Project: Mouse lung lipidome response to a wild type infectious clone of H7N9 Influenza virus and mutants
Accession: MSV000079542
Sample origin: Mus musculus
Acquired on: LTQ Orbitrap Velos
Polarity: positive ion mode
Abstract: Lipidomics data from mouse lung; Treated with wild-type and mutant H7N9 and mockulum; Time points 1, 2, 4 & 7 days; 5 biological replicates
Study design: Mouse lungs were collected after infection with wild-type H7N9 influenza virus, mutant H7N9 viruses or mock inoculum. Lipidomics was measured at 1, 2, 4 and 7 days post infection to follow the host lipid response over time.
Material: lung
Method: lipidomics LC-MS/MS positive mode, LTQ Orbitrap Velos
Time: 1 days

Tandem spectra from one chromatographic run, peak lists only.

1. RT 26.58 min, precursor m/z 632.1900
184.111 97
185.000 106
208.076 109
209.100 128
211.071 108
223.007 320
224.129 243
225.068 407
267.206 124
357.152 213
358.093 158
371.234 155
373.175 623
374.198 328
375.135 741
391.192 140
392.394 940
447.341 208
448.345 123
449.287 170
469.397 147
491.471 271
499.406 143
533.505 227
534.682 146
547.405 102
551.407 108
553.419 136
569.462 143
571.689 189
572.351 212
587.406 155
597.229 547
613.541 845
614.502 999
615.485 417

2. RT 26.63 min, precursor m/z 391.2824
85.112 116
113.048 546
141.032 105
148.967 962
167.033 220
233.070 210
251.062 91
261.003 537
279.109 999
289.068 86
307.168 48
373.270 122

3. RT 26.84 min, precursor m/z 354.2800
103.060 999
175.070 760
267.006 249
337.256 302

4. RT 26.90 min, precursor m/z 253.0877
123.018 44
169.094 52
175.149 43
193.053 142
195.016 606
197.182 89
209.218 42
210.955 742
217.231 268
225.160 46
235.221 999

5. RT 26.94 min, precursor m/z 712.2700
184.134 117
261.127 81
311.379 244
321.372 79
325.284 76
371.211 90
392.432 67
393.373 70
447.313 74
461.412 92
485.406 100
527.409 68
559.884 82
571.554 572
589.533 124
593.381 74
596.515 133
598.394 92
605.309 79
607.404 100
613.522 81
614.503 255
621.688 70
649.526 159
652.767 254
653.588 119
654.734 112
655.619 69
656.463 74
667.753 89
668.698 89
669.450 97
676.765 78
684.575 95
694.496 999
695.771 131

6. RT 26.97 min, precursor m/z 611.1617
118.113 49
149.044 534
150.043 116
164.029 50
167.054 86
184.072 98
195.032 71
221.083 592
222.083 266
225.041 70
233.170 46
239.094 262
240.094 115
266.999 128
267.998 126
268.977 53
273.290 47
281.050 334
282.051 263
283.263 84
285.008 999
286.009 695
299.060 468
300.060 275
344.973 142
345.972 126
355.068 653
356.069 912
400.981 124
401.983 187
418.994 59
419.994 141
499.344 49
578.512 60
596.791 49
605.525 50

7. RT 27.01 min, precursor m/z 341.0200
81.042 84
83.068 135
95.059 205
123.121 213
137.139 89
151.111 128
153.027 65
155.108 56
169.061 54
187.037 85
193.170 154
209.048 154
212.202 52
223.073 144
225.178 76
227.146 94
235.181 128
253.149 137
267.229 732
276.322 64
281.202 753
283.145 122
285.254 851
295.298 274
296.269 216
298.296 53
299.244 741
304.031 127
305.323 174
309.289 56
313.206 56
322.344 223
323.286 999
324.122 81
325.005 343
326.128 116

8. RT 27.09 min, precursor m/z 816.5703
184.005 129
631.655 345
676.543 234
716.563 396
780.747 44
797.622 90
798.668 999

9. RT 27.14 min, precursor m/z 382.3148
103.033 999
118.925 41
175.037 618
283.211 52
285.081 55
311.313 48
322.127 117
323.256 743
337.265 316
338.030 49
341.262 622
346.369 150
347.380 53
364.340 672
365.229 218

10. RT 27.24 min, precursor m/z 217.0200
90.943 48
111.047 97
115.069 103
129.064 73
133.134 45
155.067 960
156.150 81
157.166 528
158.058 129
158.827 82
161.188 94
173.136 735
175.887 999
189.122 176
199.122 978
199.969 156

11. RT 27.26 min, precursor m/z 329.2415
175.018 103
176.978 62
181.047 40
183.090 56
250.976 536
252.972 999
255.133 107
268.267 262
269.194 93
284.241 133
293.180 42
311.165 281
312.196 89

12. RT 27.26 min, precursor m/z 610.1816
100.112 49
149.044 470
167.055 82
184.072 75
221.083 520
225.042 56
239.094 237
266.998 128
268.977 51
281.050 341
285.008 999
299.060 413
344.975 119
355.068 922
400.983 274
415.037 60
418.993 134

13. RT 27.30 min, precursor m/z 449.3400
124.027 42
193.187 62
199.092 53
281.056 43
289.238 44
291.297 45
293.233 43
313.369 73
319.277 50
329.275 46
333.292 46
375.446 43
386.367 124
389.212 234
391.349 97
393.154 186
404.244 311
407.202 83
413.475 107
431.417 999
432.376 150
433.229 165

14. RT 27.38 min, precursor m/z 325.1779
183.174 60
209.161 72
237.151 67
251.177 45
265.278 95
267.208 107
269.149 47
279.321 86
280.262 63
281.186 68
283.118 50
289.322 233
307.226 999

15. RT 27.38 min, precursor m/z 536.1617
100.112 48
149.044 558
167.054 135
221.083 104
223.062 114
239.094 51
281.050 789
299.060 999
326.964 70
341.016 95
344.974 221
359.027 163
415.035 493
476.870 43

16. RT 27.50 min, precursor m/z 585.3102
195.002 619
237.168 64
267.148 63
281.100 94
311.307 204
323.248 63
327.212 83
341.160 80
353.385 179
357.342 62
368.323 85
381.378 70
385.297 74
395.177 102
437.298 77
453.424 104
455.313 77
464.554 68
466.518 77
467.248 89
468.912 83
494.423 66
498.546 97
504.420 193
509.515 67
511.320 167
521.673 78
522.498 434
525.290 365
527.229 359
539.451 135
540.438 336
549.425 78
551.827 63
567.309 999
568.458 412

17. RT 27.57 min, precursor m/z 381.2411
267.166 45
293.204 46
321.230 213
323.229 162
325.244 178
335.375 63
336.264 158
337.194 293
338.204 66
339.272 57
345.337 153
353.377 241
363.309 999
364.338 108

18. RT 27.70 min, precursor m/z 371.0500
128.927 104
147.026 91
194.973 278
241.129 109
259.172 308
294.962 141
311.061 153
325.279 87
329.021 999
353.130 299
355.091 341

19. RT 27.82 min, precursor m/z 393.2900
71.104 120
113.096 250
114.094 206
115.149 58
148.939 627
149.983 546
150.980 328
155.038 120
166.964 119
168.080 134
168.992 121
261.071 76
262.120 139
263.097 166
279.120 163
280.165 590
281.156 999
375.273 243

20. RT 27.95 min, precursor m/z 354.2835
103.034 999
175.087 725
337.268 303

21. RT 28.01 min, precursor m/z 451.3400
127.095 77
137.100 49
151.132 42
195.065 45
213.066 60
239.285 42
267.295 41
307.365 50
353.377 63
367.261 47
370.343 63
377.296 68
391.332 205
392.366 92
395.214 82
403.340 47
405.468 49
406.245 255
407.226 52
415.254 145
433.401 999
434.361 140

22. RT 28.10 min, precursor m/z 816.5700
184.028 197
631.643 668
675.613 84
676.512 671
716.579 512
780.594 83
797.737 126
798.689 999
799.689 71

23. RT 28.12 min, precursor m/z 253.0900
59.087 319
123.075 55
139.047 41
151.136 45
169.072 70
183.060 75
193.101 122
195.025 524
197.155 67
207.165 77
210.089 44
210.977 661
217.213 334
235.234 999

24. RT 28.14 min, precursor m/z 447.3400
141.109 632
149.144 101
287.779 54
289.115 999
307.163 363
335.210 70
387.201 65
389.386 45
429.429 271
430.298 103
431.166 634

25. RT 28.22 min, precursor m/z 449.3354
123.130 42
285.039 43
290.283 81
291.206 106
295.264 42
307.290 41
309.305 64
373.111 46
386.346 64
389.252 346
391.276 106
393.061 165
403.427 86
404.283 224
405.351 55
407.370 45
417.465 50
431.433 999
432.432 197
433.181 233

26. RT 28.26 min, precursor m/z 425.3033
313.188 91
323.299 43
341.258 288
369.267 999
407.350 100

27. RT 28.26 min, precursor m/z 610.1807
149.044 456
167.055 93
184.072 56
221.083 630
225.042 71
239.094 260
266.998 135
268.976 63
281.050 368
285.008 999
299.060 393
344.974 142
355.068 927
400.983 257
415.035 99
418.993 159

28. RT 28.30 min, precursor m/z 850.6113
183.973 113
651.615 47
665.695 263
678.552 838
709.692 63
732.687 999
733.719 42
763.669 133
782.704 135
791.555 150
800.711 629
814.792 142
818.676 562
832.680 671

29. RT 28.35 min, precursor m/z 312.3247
180.117 41
183.161 83
220.132 50
238.246 58
252.147 173
253.139 119
254.058 85
267.121 197
270.211 55
276.310 122
284.330 55
294.169 999
295.182 278

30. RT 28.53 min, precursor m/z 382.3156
101.128 42
103.030 999
154.165 47
175.004 442
322.213 143
323.227 108
324.341 91
326.346 43
337.228 258
341.299 68
346.329 47
353.943 46
364.361 468
365.327 143

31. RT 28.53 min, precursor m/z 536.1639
147.065 43
149.044 574
167.055 121
221.083 115
223.062 99
225.042 42
239.094 56
281.050 754
299.060 999
326.964 51
341.017 95
344.975 218
359.027 156
415.035 428

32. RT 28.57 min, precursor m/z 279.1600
148.980 293
166.930 175
204.178 94
205.033 999
251.118 46
261.242 320

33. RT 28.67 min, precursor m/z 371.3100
111.021 43
128.997 320
147.013 275
195.049 56
241.141 302
259.187 999
329.039 246
353.079 73
355.089 65

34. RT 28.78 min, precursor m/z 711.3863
197.059 53
320.273 40
328.303 92
368.229 43
376.373 42
409.419 44
452.752 42
465.086 70
467.514 43
483.456 44
511.340 86
517.386 106
523.355 47
526.496 143
527.487 70
539.439 56
570.594 106
576.488 107
581.409 43
587.612 133
593.358 75
613.628 311
617.793 49
624.432 41
648.561 211
651.463 283
653.340 999
655.471 63
666.610 72
675.526 43
676.463 63
693.518 418
694.436 55

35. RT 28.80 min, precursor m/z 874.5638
184.045 65
524.466 62
575.505 66
590.401 71
592.355 47
662.509 135
671.687 50
674.426 50
676.296 46
689.727 659
702.504 69
716.718 94
730.738 66
756.587 99
776.651 42
787.594 175
806.672 52
814.816 104
815.634 214
816.558 96
824.662 397
838.809 164
842.697 182
856.570 999
857.411 66

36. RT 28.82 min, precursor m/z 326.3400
163.137 67
174.944 132
250.945 999
268.151 83
281.254 245
282.210 100
284.272 173
308.188 436
309.310 227

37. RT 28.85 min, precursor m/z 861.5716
486.261 47
498.302 111
592.287 999
648.348 134
654.678 56
675.617 45
676.680 265
720.581 74
774.607 71
801.777 51
802.638 362
825.745 44
843.592 439
844.592 45
861.582 75

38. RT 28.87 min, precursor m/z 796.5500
183.995 285
637.536 124
655.551 709
735.650 44
737.563 52
760.623 70
778.613 999
779.637 66

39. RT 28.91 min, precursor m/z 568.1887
371.070 337
427.426 63
463.005 63
481.309 76
487.544 55
505.569 227
508.409 68
519.180 999
523.370 447
524.276 52
533.376 44
549.350 65
550.461 288
551.392 133

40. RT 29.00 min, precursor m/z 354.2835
103.078 999
175.057 716
336.412 85
337.208 321
